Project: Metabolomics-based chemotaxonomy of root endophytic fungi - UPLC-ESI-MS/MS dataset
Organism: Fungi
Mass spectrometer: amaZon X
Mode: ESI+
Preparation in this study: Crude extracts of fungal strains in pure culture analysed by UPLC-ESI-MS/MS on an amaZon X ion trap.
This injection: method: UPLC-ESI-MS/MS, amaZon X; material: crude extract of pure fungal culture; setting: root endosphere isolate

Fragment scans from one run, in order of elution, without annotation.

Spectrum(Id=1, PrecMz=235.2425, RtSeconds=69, mz_array=np.array([191.054, 207.050, 217.018, 189.024, 189.885, 219.985, 176.090, 163.118, 193.055, 193.848, 173.155, 216.022, 159.019, 187.964, 207.191, 160.091, 220.779, 136.075, 208.046, 203.930, 219.145, 175.084, 148.134, 211.868, 220.255, 176.946, 165.032, 177.136]), intensity_array=np.array([999, 757, 685, 442, 409, 352, 309, 271, 259, 257, 208, 184, 167, 166, 147, 138, 129, 114, 110, 102, 76, 70, 67, 67, 64, 58, 54, 52]))

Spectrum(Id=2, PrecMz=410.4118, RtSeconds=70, mz_array=np.array([283.119, 190.053, 162.061, 289.071, 284.116, 134.103, 191.011, 285.253, 290.083, 163.117, 391.355, 379.148, 312.146, 394.280, 269.170, 144.183, 392.892, 334.089, 365.155, 336.063, 318.085, 393.239, 391.022, 157.126, 221.991, 136.001, 387.902, 211.097]), intensity_array=np.array([999, 605, 291, 277, 216, 96, 66, 46, 43, 33, 32, 26, 23, 22, 20, 20, 19, 19, 17, 17, 17, 17, 16, 16, 15, 14, 14, 13]))

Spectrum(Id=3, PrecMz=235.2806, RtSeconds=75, mz_array=np.array([217.075, 207.093, 191.115, 220.091, 189.085, 189.827, 165.134, 193.000, 208.023, 163.075, 221.110, 159.006, 157.944, 176.065, 179.053, 204.942, 189.974, 193.894, 217.834, 159.159, 173.150, 192.136, 149.105, 199.210, 205.845, 132.991, 203.991, 160.984]), intensity_array=np.array([999, 935, 762, 454, 347, 329, 292, 281, 206, 171, 163, 110, 100, 85, 85, 82, 81, 80, 76, 75, 73, 73, 73, 72, 70, 68, 65, 58]))

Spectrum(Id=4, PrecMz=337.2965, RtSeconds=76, mz_array=np.array([205.058, 267.027, 189.047, 249.037, 143.085, 231.055, 206.078, 221.047, 268.054, 249.991, 190.023, 203.020, 115.093, 144.102, 319.170, 193.090, 321.300, 279.052, 232.084, 222.070, 303.279, 194.009, 312.186, 293.902, 291.936, 100.077, 301.306, 262.115]), intensity_array=np.array([999, 846, 764, 322, 239, 237, 227, 191, 140, 105, 96, 60, 56, 39, 36, 35, 29, 23, 23, 22, 21, 19, 18, 17, 15, 15, 14, 14]))

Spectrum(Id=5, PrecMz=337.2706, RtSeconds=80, mz_array=np.array([205.075, 189.038, 267.018, 249.035, 143.026, 231.067, 206.112, 268.019, 221.096, 115.042, 190.061, 250.014, 319.140, 203.071, 193.088, 231.998, 268.185, 144.090, 222.005, 291.060, 266.067, 321.310, 289.966, 298.365, 251.973, 318.165, 318.786, 247.881]), intensity_array=np.array([999, 735, 703, 282, 271, 220, 178, 146, 118, 75, 71, 52, 45, 40, 34, 29, 28, 26, 18, 17, 15, 14, 14, 13, 13, 12, 12, 12]))

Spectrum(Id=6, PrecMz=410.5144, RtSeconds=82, mz_array=np.array([283.153, 190.049, 289.021, 162.070, 284.169, 191.040, 134.123, 288.683, 163.142, 391.175, 392.208, 289.171, 336.109, 312.178, 393.021, 287.118, 268.993, 257.232, 288.033, 119.096, 334.031, 347.110, 382.059, 328.398, 175.022, 388.819, 365.180, 285.148]), intensity_array=np.array([999, 733, 286, 274, 239, 84, 78, 62, 59, 53, 47, 37, 37, 29, 26, 24, 23, 22, 21, 21, 20, 20, 20, 20, 19, 19, 19, 19]))

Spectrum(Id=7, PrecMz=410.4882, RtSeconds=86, mz_array=np.array([283.121, 190.047, 289.107, 162.120, 284.140, 288.851, 134.105, 290.109, 191.047, 163.085, 288.069, 388.689, 388.231, 334.147, 285.196, 338.131, 375.461, 312.154, 231.199, 192.025, 393.277, 387.379, 336.948, 389.442, 338.868, 345.921, 379.203, 156.135]), intensity_array=np.array([999, 733, 268, 253, 177, 172, 94, 81, 61, 49, 41, 39, 37, 31, 31, 30, 29, 29, 28, 27, 27, 26, 26, 24, 24, 22, 22, 20]))

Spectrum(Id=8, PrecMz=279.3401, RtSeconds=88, mz_array=np.array([219.043, 201.053, 263.165, 261.156, 220.000, 154.142, 243.195, 255.897, 205.091, 202.091, 242.117, 160.022, 247.835, 161.209, 220.970, 192.991, 204.871, 260.117, 113.058, 245.219, 233.124, 152.928, 139.053, 206.031, 239.999, 252.147, 176.797, 213.928]), intensity_array=np.array([999, 228, 171, 145, 135, 119, 114, 113, 104, 86, 86, 74, 70, 66, 66, 65, 60, 60, 55, 53, 50, 50, 50, 50, 50, 48, 48, 46]))

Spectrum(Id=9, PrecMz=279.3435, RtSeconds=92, mz_array=np.array([219.000, 261.104, 219.991, 148.938, 215.136, 256.992, 245.232, 119.119, 252.930, 247.824, 195.053, 161.084, 137.144, 175.178, 260.012, 163.178, 234.013, 216.014, 218.022, 232.040, 234.900, 186.115, 236.030, 276.865, 200.928, 259.716, 236.182, 179.945]), intensity_array=np.array([999, 307, 279, 264, 190, 189, 180, 158, 150, 134, 109, 108, 107, 106, 98, 96, 88, 87, 87, 82, 81, 80, 76, 70, 66, 63, 62, 58]))

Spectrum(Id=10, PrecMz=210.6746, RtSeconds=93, mz_array=np.array([191.074, 177.054, 163.111, 175.984, 191.977, 182.178, 183.169, 179.053, 185.991, 153.991, 181.088, 168.081, 124.834, 156.084, 194.085, 171.051, 166.960, 183.926, 193.153, 146.084, 192.928, 184.185, 139.082, 169.958]), intensity_array=np.array([999, 120, 105, 98, 87, 75, 69, 69, 57, 50, 46, 40, 39, 36, 32, 27, 26, 22, 21, 18, 16, 15, 15, 14]))

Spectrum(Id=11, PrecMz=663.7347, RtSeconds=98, mz_array=np.array([607.304, 551.275, 608.311, 552.256, 495.264, 602.114, 609.333, 569.079, 598.899, 644.624, 503.895, 496.291, 551.776, 617.262, 608.576, 553.237, 626.741, 600.085, 619.019, 609.151, 574.065, 651.450, 608.746, 557.148, 613.803, 648.390, 647.245, 620.013]), intensity_array=np.array([999, 586, 413, 332, 179, 51, 46, 41, 39, 37, 36, 35, 35, 33, 32, 31, 30, 30, 30, 30, 29, 29, 28, 27, 26, 25, 24, 23]))

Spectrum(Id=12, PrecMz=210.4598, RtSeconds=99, mz_array=np.array([191.075, 191.956, 195.991, 162.928, 166.114, 163.123, 193.990, 175.178, 115.991, 139.045, 147.178, 151.083, 133.052, 182.954]), intensity_array=np.array([999, 324, 172, 134, 106, 95, 87, 83, 58, 58, 41, 28, 25, 12]))

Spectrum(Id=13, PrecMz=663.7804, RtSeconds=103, mz_array=np.array([607.281, 608.255, 551.230, 552.269, 495.269, 609.314, 553.223, 551.477, 496.265, 607.624, 647.235, 596.916, 645.963, 550.669, 335.082, 565.803, 623.211, 645.468, 653.866, 618.001, 637.834, 600.052, 646.310, 655.834, 645.154, 606.536, 497.278, 574.491]), intensity_array=np.array([999, 487, 442, 185, 107, 90, 82, 72, 62, 53, 48, 39, 38, 32, 30, 30, 29, 28, 27, 26, 25, 24, 24, 24, 23, 23, 22, 21]))

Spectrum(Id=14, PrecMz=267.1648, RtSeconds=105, mz_array=np.array([189.021, 205.133, 143.022, 249.141, 190.020, 219.950, 248.089, 220.987, 247.303, 109.147, 203.055, 135.147, 239.928, 247.029, 205.982, 206.163, 250.121, 179.022, 248.236, 231.080, 233.022, 211.053, 232.085, 153.084, 125.106, 221.803, 139.053, 192.835]), intensity_array=np.array([999, 702, 522, 372, 179, 168, 157, 149, 113, 99, 93, 73, 60, 59, 59, 59, 57, 55, 54, 53, 41, 40, 40, 37, 36, 35, 35, 33]))

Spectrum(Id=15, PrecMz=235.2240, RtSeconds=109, mz_array=np.array([217.066, 207.055, 191.040, 189.133, 220.033, 189.965, 193.027, 192.181, 215.181, 175.961, 165.095, 172.991, 163.068, 158.002, 118.106, 193.897, 211.834, 177.122, 208.834, 131.146, 135.053, 174.990, 147.897, 193.205, 194.124, 203.811, 140.877, 217.891]), intensity_array=np.array([999, 795, 540, 478, 356, 351, 223, 186, 149, 139, 120, 120, 118, 114, 113, 109, 93, 81, 78, 77, 76, 68, 66, 63, 54, 47, 47, 44]))

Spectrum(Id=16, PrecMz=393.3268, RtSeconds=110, mz_array=np.array([268.126, 269.158, 370.997, 375.251, 372.201, 309.238, 157.096, 371.704, 335.223, 350.875, 251.113, 369.891, 267.124, 315.940, 355.974, 372.698, 377.082, 332.215, 374.732, 227.122, 283.197, 333.803, 145.147, 271.070, 297.336, 270.237, 183.059, 150.136]), intensity_array=np.array([999, 535, 229, 218, 160, 157, 147, 145, 136, 125, 124, 124, 120, 110, 110, 107, 107, 101, 100, 97, 96, 95, 88, 81, 80, 79, 78, 77]))

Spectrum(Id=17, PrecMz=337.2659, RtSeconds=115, mz_array=np.array([205.089, 267.017, 189.003, 249.050, 143.071, 231.067, 206.098, 221.013, 250.058, 268.060, 190.024, 232.037, 115.118, 319.013, 317.893, 222.031, 221.156, 204.001, 203.074, 318.089, 321.210, 313.785, 303.270, 299.991, 319.254, 273.241, 144.022, 266.088]), intensity_array=np.array([999, 910, 753, 317, 286, 254, 188, 139, 109, 101, 92, 83, 35, 33, 32, 32, 32, 28, 27, 26, 26, 25, 24, 22, 21, 21, 21, 19]))

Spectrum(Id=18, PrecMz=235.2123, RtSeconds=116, mz_array=np.array([191.029, 206.996, 217.051, 189.930, 220.060, 188.975, 165.040, 193.866, 193.047, 175.993, 207.177, 207.928, 221.071, 159.049, 217.236, 189.240, 135.079, 217.966, 218.981, 135.999, 176.991, 222.254, 133.022, 223.803, 158.055, 203.786, 179.020, 121.144]), intensity_array=np.array([999, 833, 828, 756, 670, 378, 375, 250, 231, 226, 195, 170, 167, 166, 161, 145, 122, 122, 121, 119, 105, 101, 100, 93, 90, 90, 86, 81]))

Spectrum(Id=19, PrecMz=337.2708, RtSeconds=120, mz_array=np.array([205.073, 189.005, 267.041, 231.016, 249.039, 143.014, 206.050, 221.072, 190.038, 268.042, 250.043, 115.050, 318.968, 144.058, 263.050, 291.950, 203.131, 193.045, 170.010, 232.025, 321.144, 310.002, 251.059, 316.852, 259.303, 273.930, 222.025, 314.733]), intensity_array=np.array([999, 919, 884, 356, 314, 261, 202, 192, 116, 99, 58, 55, 44, 30, 27, 24, 24, 22, 22, 22, 22, 21, 21, 21, 20, 18, 18, 17]))

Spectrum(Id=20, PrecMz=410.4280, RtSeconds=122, mz_array=np.array([283.127, 190.043, 289.062, 162.051, 284.137, 191.049, 163.084, 134.053, 290.029, 388.103, 391.763, 381.987, 285.174, 387.059, 364.160, 337.134, 365.901, 387.715, 284.306, 390.921, 389.232, 383.172, 353.897, 268.230, 189.072, 394.022, 392.673, 211.124]), intensity_array=np.array([999, 587, 238, 237, 180, 57, 50, 45, 42, 40, 39, 38, 34, 33, 32, 29, 27, 26, 25, 23, 23, 22, 22, 22, 21, 21, 20, 20]))

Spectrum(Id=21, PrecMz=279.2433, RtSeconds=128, mz_array=np.array([219.007, 180.025, 245.128, 260.073, 220.031, 201.141, 250.261, 261.091, 262.174, 263.112, 221.082, 121.043, 229.928, 255.960, 178.116, 251.742, 196.084, 178.923, 167.116, 148.928, 250.958, 204.053, 137.053, 187.116, 233.969, 125.085, 123.147, 163.025]), intensity_array=np.array([999, 456, 418, 321, 311, 307, 294, 261, 249, 226, 197, 175, 158, 156, 149, 141, 141, 113, 112, 108, 106, 105, 102, 101, 91, 87, 86, 86]))

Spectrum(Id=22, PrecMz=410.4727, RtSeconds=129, mz_array=np.array([283.133, 190.043, 162.080, 284.133, 289.030, 134.109, 191.000, 163.065, 391.125, 289.911, 392.342, 381.919, 338.106, 144.151, 367.951, 335.986, 374.128, 311.957, 383.211, 360.397, 335.203, 391.664, 380.207, 384.182, 356.147, 285.052, 394.135, 400.803]), intensity_array=np.array([999, 515, 292, 215, 189, 86, 64, 55, 43, 40, 33, 31, 31, 28, 24, 23, 22, 22, 21, 21, 20, 19, 19, 19, 19, 18, 18, 18]))

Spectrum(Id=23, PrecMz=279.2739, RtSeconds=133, mz_array=np.array([218.994, 245.221, 219.937, 191.014, 261.159, 252.011, 235.000, 243.049, 163.084, 211.022, 220.067, 234.022, 207.041, 201.077, 263.057, 180.075, 253.054, 178.053, 125.116, 217.022, 233.178, 248.084, 204.897, 166.051, 255.058, 237.061, 231.928, 154.054]), intensity_array=np.array([999, 531, 362, 282, 268, 181, 176, 173, 172, 167, 166, 157, 150, 148, 140, 136, 134, 126, 125, 122, 115, 107, 104, 96, 94, 91, 91, 89]))

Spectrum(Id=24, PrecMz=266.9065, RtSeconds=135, mz_array=np.array([189.037, 205.108, 143.029, 249.008, 247.986, 247.071, 221.216, 231.150, 250.116, 209.090, 232.173, 206.128, 220.197, 248.253, 137.083, 144.105, 230.915, 246.833, 247.248, 219.032, 191.959, 245.731, 230.143, 162.803, 190.077, 111.136, 202.962, 132.147]), intensity_array=np.array([999, 943, 773, 527, 271, 232, 209, 120, 112, 105, 90, 84, 70, 70, 66, 61, 59, 57, 56, 50, 49, 43, 43, 42, 39, 37, 36, 36]))

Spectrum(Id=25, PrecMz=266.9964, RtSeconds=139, mz_array=np.array([189.005, 205.083, 143.171, 249.056, 190.025, 247.244, 220.077, 221.002, 246.986, 206.018, 231.044, 248.129, 223.128, 115.130, 221.203, 209.265, 221.960, 203.866, 151.120, 209.021, 181.991, 250.085, 215.789, 196.116, 252.991, 208.084, 123.039, 235.140]), intensity_array=np.array([999, 830, 362, 304, 213, 199, 188, 186, 141, 135, 123, 104, 99, 97, 94, 91, 89, 83, 78, 71, 70, 63, 60, 55, 55, 54, 54, 54]))

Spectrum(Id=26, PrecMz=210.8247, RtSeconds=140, mz_array=np.array([191.056, 183.138, 151.062, 139.053, 192.844, 132.979, 164.991, 193.017, 193.212, 180.022, 155.084, 195.928, 153.111, 166.084, 156.084, 123.146, 183.833, 170.076, 176.050]), intensity_array=np.array([999, 273, 268, 232, 226, 147, 143, 121, 120, 111, 75, 56, 49, 49, 45, 32, 30, 26, 13]))

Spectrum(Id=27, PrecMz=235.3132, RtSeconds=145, mz_array=np.array([191.072, 189.927, 217.088, 207.058, 176.026, 220.043, 192.134, 193.017, 187.853, 189.042, 157.889, 159.023, 203.873, 215.078, 218.803, 207.166, 193.895, 177.865, 165.046, 216.046, 159.170, 174.089, 163.021, 105.084, 210.784, 217.932, 209.054, 175.021]), intensity_array=np.array([999, 866, 783, 779, 667, 642, 376, 315, 310, 291, 272, 269, 197, 189, 173, 171, 165, 161, 133, 127, 118, 118, 106, 104, 103, 102, 95, 89]))

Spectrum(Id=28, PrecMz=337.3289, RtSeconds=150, mz_array=np.array([205.083, 267.006, 189.053, 231.030, 249.055, 143.046, 268.034, 206.094, 221.069, 190.092, 203.035, 319.081, 232.030, 250.031, 144.081, 321.062, 266.234, 115.089, 193.065, 177.116, 308.094, 320.178, 251.246, 321.284, 184.094, 251.022, 294.107, 300.822]), intensity_array=np.array([999, 808, 773, 339, 242, 231, 117, 115, 106, 81, 68, 62, 56, 43, 36, 30, 28, 27, 21, 19, 18, 17, 16, 16, 16, 15, 15, 15]))

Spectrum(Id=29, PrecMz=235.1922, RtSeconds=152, mz_array=np.array([191.010, 207.103, 189.887, 220.085, 189.093, 206.865, 177.057, 217.027, 165.117, 193.927, 218.009, 105.084, 210.959, 191.973, 192.953, 218.174, 190.128, 160.053, 132.959, 171.069, 159.093, 163.024, 147.146, 129.969, 197.209, 122.144, 175.783, 206.031]), intensity_array=np.array([999, 711, 427, 387, 374, 365, 271, 268, 236, 191, 185, 164, 157, 146, 133, 129, 123, 114, 106, 104, 100, 92, 82, 78, 74, 72, 72, 64]))

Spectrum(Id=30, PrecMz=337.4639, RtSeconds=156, mz_array=np.array([205.047, 189.022, 267.015, 143.043, 249.073, 231.061, 206.074, 268.021, 221.032, 144.077, 190.066, 250.024, 320.066, 319.102, 232.068, 303.211, 222.078, 115.054, 192.981, 260.116, 207.209, 281.043, 291.154, 293.306, 226.022, 248.006, 149.104, 316.960]), intensity_array=np.array([999, 787, 720, 273, 260, 240, 143, 119, 104, 65, 55, 44, 38, 31, 31, 31, 30, 29, 16, 15, 15, 12, 12, 12, 12, 11, 11, 11]))

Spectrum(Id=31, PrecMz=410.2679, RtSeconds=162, mz_array=np.array([283.135, 190.040, 162.072, 284.142, 289.079, 190.995, 383.311, 282.841, 211.157, 363.898, 134.116, 288.085, 365.120, 388.417, 393.103, 337.036, 388.808, 312.036, 290.163, 379.209, 163.037, 391.048, 336.139, 391.403, 223.031, 249.740, 398.398, 229.120]), intensity_array=np.array([999, 889, 528, 304, 300, 76, 72, 72, 69, 68, 61, 54, 49, 43, 42, 40, 40, 37, 37, 37, 34, 33, 33, 29, 29, 28, 26, 26]))

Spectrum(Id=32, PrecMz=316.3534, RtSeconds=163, mz_array=np.array([102.130, 123.135, 269.917, 255.042, 298.158, 299.108, 215.985, 231.768, 198.981, 270.995, 202.178, 251.280, 115.023, 124.133, 213.909, 286.928, 128.159, 281.147, 293.990, 257.111, 300.150, 184.101, 299.903, 292.900, 113.082, 103.101, 299.246, 234.179]), intensity_array=np.array([999, 346, 226, 117, 92, 92, 81, 71, 69, 68, 61, 59, 55, 51, 51, 47, 47, 47, 42, 39, 39, 38, 37, 36, 36, 35, 35, 34]))

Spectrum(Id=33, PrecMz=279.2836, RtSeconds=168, mz_array=np.array([219.011, 232.973, 255.959, 200.867, 261.167, 260.037, 220.135, 220.928, 187.883, 148.022, 181.084, 250.743, 159.147, 234.057, 262.928, 190.897, 244.022, 120.013, 234.990, 206.053, 176.954, 193.085, 196.986, 115.084, 180.210, 149.141, 231.963, 256.928]), intensity_array=np.array([999, 193, 189, 149, 134, 134, 127, 117, 109, 106, 105, 99, 90, 87, 82, 81, 76, 75, 70, 69, 68, 68, 63, 60, 53, 51, 50, 45]))

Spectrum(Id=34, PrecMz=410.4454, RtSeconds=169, mz_array=np.array([283.128, 190.047, 162.103, 289.108, 284.121, 134.106, 289.981, 191.087, 336.136, 288.019, 397.058, 338.090, 365.058, 163.073, 363.265, 135.175, 394.065, 393.806, 388.080, 391.192, 285.112, 395.459, 387.816, 227.241, 335.901, 383.229, 354.991, 366.162]), intensity_array=np.array([999, 895, 346, 324, 290, 141, 99, 92, 74, 64, 62, 58, 53, 52, 45, 41, 39, 37, 36, 36, 34, 33, 31, 29, 28, 27, 25, 25]))

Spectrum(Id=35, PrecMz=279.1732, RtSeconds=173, mz_array=np.array([219.028, 263.132, 260.991, 202.053, 201.133, 133.049, 260.082, 243.101, 179.116, 148.952, 220.060, 204.898, 236.194, 208.752, 231.906, 271.276, 148.178, 275.897, 223.093, 222.240, 265.741, 160.960, 234.982, 262.146, 180.053, 165.022, 224.024, 234.116]), intensity_array=np.array([999, 225, 217, 214, 211, 186, 173, 163, 157, 150, 146, 140, 126, 111, 105, 99, 95, 90, 89, 73, 73, 71, 70, 70, 68, 62, 62, 61]))

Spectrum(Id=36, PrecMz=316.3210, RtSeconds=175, mz_array=np.array([102.121, 123.138, 254.910, 301.854, 282.939, 255.958, 299.079, 292.870, 214.022, 271.084, 184.216, 216.087, 259.087, 256.878, 296.988, 279.720, 260.115, 184.027, 305.990, 297.187, 295.835, 255.091, 233.147, 184.991, 299.866, 298.053, 156.078, 189.866]), intensity_array=np.array([999, 382, 144, 128, 123, 118, 103, 102, 101, 95, 90, 80, 78, 76, 75, 75, 72, 68, 66, 64, 64, 63, 63, 59, 57, 55, 55, 54]))

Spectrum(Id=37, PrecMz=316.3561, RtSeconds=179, mz_array=np.array([102.108, 298.212, 216.059, 286.959, 273.928, 182.053, 293.983, 199.959, 299.178, 261.055, 276.866, 297.219, 123.096, 197.115, 274.784, 289.178, 273.244, 269.964, 217.866, 156.089, 245.241, 294.954, 223.021, 300.981, 116.990, 297.017, 271.116, 299.927]), intensity_array=np.array([999, 455, 398, 383, 373, 343, 319, 292, 288, 285, 264, 259, 233, 230, 227, 225, 209, 204, 199, 178, 176, 168, 160, 146, 146, 132, 129, 127]))

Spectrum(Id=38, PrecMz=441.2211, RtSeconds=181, mz_array=np.array([395.997, 397.068, 422.027, 423.971, 423.056, 341.953, 425.027, 343.169, 421.771, 398.046, 381.997, 351.960, 383.011, 344.260, 422.735, 338.004, 280.922, 342.399, 398.992, 308.156, 377.016, 392.071, 342.847, 354.000, 433.056, 432.178, 393.962, 402.989]), intensity_array=np.array([999, 683, 544, 428, 332, 271, 242, 198, 198, 190, 186, 177, 161, 157, 153, 149, 149, 146, 134, 132, 121, 119, 114, 112, 105, 104, 103, 99]))

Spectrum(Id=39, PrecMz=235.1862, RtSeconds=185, mz_array=np.array([189.997, 207.057, 220.027, 189.050, 191.021, 217.085, 159.100, 193.196, 170.938, 203.962, 177.982, 176.084, 194.131, 157.986, 203.113, 160.022, 136.989, 192.132, 215.100, 177.041, 195.179, 135.897, 218.084, 219.010, 187.772, 165.064, 215.920, 161.021]), intensity_array=np.array([999, 951, 818, 671, 664, 515, 390, 379, 269, 243, 225, 224, 198, 193, 188, 186, 182, 181, 165, 156, 145, 129, 124, 123, 116, 108, 103, 101]))

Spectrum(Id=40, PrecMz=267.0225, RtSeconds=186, mz_array=np.array([205.064, 189.058, 247.109, 143.125, 248.965, 220.072, 221.021, 190.991, 206.008, 249.142, 247.957, 207.056, 256.959, 250.096, 157.053, 229.178, 244.866, 203.043, 231.018, 144.046, 227.928, 248.158, 135.147, 237.971, 197.021, 116.147, 224.053, 245.897]), intensity_array=np.array([999, 934, 625, 403, 307, 238, 189, 125, 123, 122, 115, 115, 94, 89, 86, 70, 69, 67, 64, 63, 61, 58, 57, 49, 49, 48, 47, 47]))

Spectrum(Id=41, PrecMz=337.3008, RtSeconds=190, mz_array=np.array([205.114, 267.032, 189.019, 143.045, 249.016, 231.075, 221.058, 206.113, 268.015, 232.113, 203.067, 249.955, 303.245, 115.079, 189.983, 291.160, 193.117, 319.096, 242.215, 222.007, 321.175, 250.966, 331.859, 318.654, 317.870, 238.928, 320.046, 307.831]), intensity_array=np.array([999, 758, 582, 266, 249, 242, 158, 153, 100, 81, 52, 49, 44, 43, 40, 35, 32, 30, 25, 24, 18, 17, 17, 16, 16, 16, 16, 14]))

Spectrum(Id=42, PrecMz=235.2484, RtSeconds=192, mz_array=np.array([189.945, 207.035, 217.035, 189.111, 216.085, 191.021, 220.025, 193.003, 175.901, 158.882, 208.022, 194.004, 191.243, 192.084, 163.075, 165.177, 131.115, 203.922, 159.080, 135.876, 219.040, 158.026, 151.114, 195.021, 187.934, 217.958, 159.960, 137.085]), intensity_array=np.array([999, 957, 871, 502, 494, 438, 337, 310, 268, 205, 196, 195, 188, 182, 162, 147, 141, 140, 139, 137, 136, 136, 130, 111, 108, 106, 105, 104]))

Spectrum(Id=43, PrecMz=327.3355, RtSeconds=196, mz_array=np.array([133.088, 177.069, 239.097, 221.091, 283.132, 309.082, 175.027, 152.022, 222.056, 134.093, 292.112, 308.085, 317.869, 176.044, 313.897, 240.206, 119.053, 253.940, 241.741, 285.118, 223.086, 271.773, 284.111, 310.084, 267.028, 324.085, 228.178, 194.928]), intensity_array=np.array([999, 323, 284, 138, 109, 78, 39, 35, 33, 30, 28, 25, 21, 21, 20, 19, 19, 19, 18, 18, 17, 17, 17, 17, 16, 15, 15, 14]))

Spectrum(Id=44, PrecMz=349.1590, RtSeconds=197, mz_array=np.array([322.104, 330.125, 332.001, 235.970, 306.912, 287.055, 334.960, 272.868, 303.955, 237.264, 329.814, 321.191, 304.130, 241.023, 326.867, 302.112, 325.112, 325.752, 252.938, 331.135, 323.052, 329.141, 278.930, 313.998, 343.960, 280.908, 154.990, 288.001]), intensity_array=np.array([999, 549, 478, 383, 371, 367, 353, 351, 342, 331, 288, 285, 272, 245, 221, 220, 215, 210, 210, 184, 184, 180, 179, 173, 162, 157, 157, 155]))

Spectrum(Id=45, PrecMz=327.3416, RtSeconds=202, mz_array=np.array([133.088, 177.086, 221.098, 283.181, 192.987, 308.104, 282.212, 300.115, 155.174, 301.772, 309.956, 179.116, 308.976, 321.889, 251.084, 312.080, 290.803, 309.285, 240.022, 325.085, 264.834, 195.140, 312.214, 284.019, 223.959, 313.303, 196.143, 248.931]), intensity_array=np.array([999, 236, 229, 214, 158, 118, 111, 106, 87, 76, 76, 73, 73, 71, 70, 70, 67, 66, 60, 58, 58, 57, 52, 51, 49, 49, 47, 46]))

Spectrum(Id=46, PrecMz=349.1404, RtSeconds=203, mz_array=np.array([322.060, 331.165, 330.866, 312.929, 333.201, 281.000, 234.022, 331.909, 198.054, 326.947, 236.087, 330.067, 329.288, 342.242, 335.367, 304.232, 346.831, 318.053, 339.334, 286.918, 336.009, 347.009, 165.110, 305.772, 343.710, 250.178, 212.995, 272.144]), intensity_array=np.array([999, 751, 716, 455, 439, 412, 320, 307, 299, 285, 284, 282, 276, 254, 253, 235, 233, 220, 219, 205, 204, 202, 199, 198, 195, 191, 187, 179]))

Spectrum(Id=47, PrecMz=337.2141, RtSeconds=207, mz_array=np.array([205.093, 267.043, 189.030, 231.030, 249.042, 143.042, 206.037, 220.997, 268.040, 115.064, 190.087, 321.285, 319.134, 232.042, 250.068, 303.277, 203.017, 308.995, 262.933, 292.085, 193.064, 320.096, 204.065, 317.705, 255.979, 222.116, 290.970, 224.997]), intensity_array=np.array([999, 791, 701, 293, 266, 221, 173, 127, 77, 75, 64, 54, 52, 50, 46, 39, 34, 33, 30, 29, 29, 29, 27, 26, 23, 23, 23, 21]))

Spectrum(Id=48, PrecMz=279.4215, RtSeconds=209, mz_array=np.array([218.930, 219.980, 261.071, 235.982, 248.053, 259.982, 207.000, 254.159, 246.207, 260.887, 252.959, 243.235, 166.959, 201.001, 208.021, 263.168, 186.084, 244.066, 149.044, 131.022, 262.974, 179.178, 135.108, 169.178, 249.959, 223.071, 146.959, 112.115]), intensity_array=np.array([999, 673, 463, 457, 411, 352, 300, 288, 280, 277, 246, 244, 221, 212, 193, 191, 191, 191, 179, 175, 173, 171, 169, 167, 164, 154, 150, 149]))

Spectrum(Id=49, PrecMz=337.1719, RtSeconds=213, mz_array=np.array([205.076, 267.073, 189.029, 249.064, 231.046, 143.013, 221.129, 206.059, 115.034, 249.977, 193.081, 190.029, 319.022, 320.070, 268.095, 222.054, 232.019, 318.012, 203.037, 317.116, 278.965, 263.865, 300.897, 295.090, 278.070, 240.068, 266.129, 143.991]), intensity_array=np.array([999, 947, 732, 317, 307, 277, 177, 128, 100, 67, 66, 65, 53, 53, 51, 43, 40, 38, 33, 23, 21, 21, 21, 19, 19, 19, 17, 16]))

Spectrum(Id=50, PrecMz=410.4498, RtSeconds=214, mz_array=np.array([283.139, 190.054, 162.089, 289.100, 284.190, 155.046, 191.022, 367.154, 323.125, 305.111, 133.064, 391.115, 288.308, 365.065, 243.179, 287.165, 260.984, 199.080, 393.089, 151.100, 134.015, 366.222, 137.143, 261.185, 379.989, 125.070, 217.026, 379.165]), intensity_array=np.array([999, 581, 330, 269, 182, 158, 120, 116, 112, 112, 110, 98, 95, 88, 72, 69, 68, 61, 57, 56, 45, 43, 43, 41, 41, 39, 37, 34]))

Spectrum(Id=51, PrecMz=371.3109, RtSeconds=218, mz_array=np.array([133.077, 177.104, 283.108, 327.143, 221.100, 353.024, 236.024, 265.091, 130.949, 309.082, 239.108, 279.998, 218.899, 175.045, 134.086, 220.832, 257.158, 347.772, 284.031, 307.057, 328.283, 349.258, 328.959, 233.178, 353.147, 194.950, 292.959, 209.959]), intensity_array=np.array([999, 846, 394, 362, 176, 132, 118, 57, 56, 49, 48, 45, 43, 42, 39, 37, 36, 35, 34, 34, 33, 32, 31, 30, 28, 25, 25, 25]))
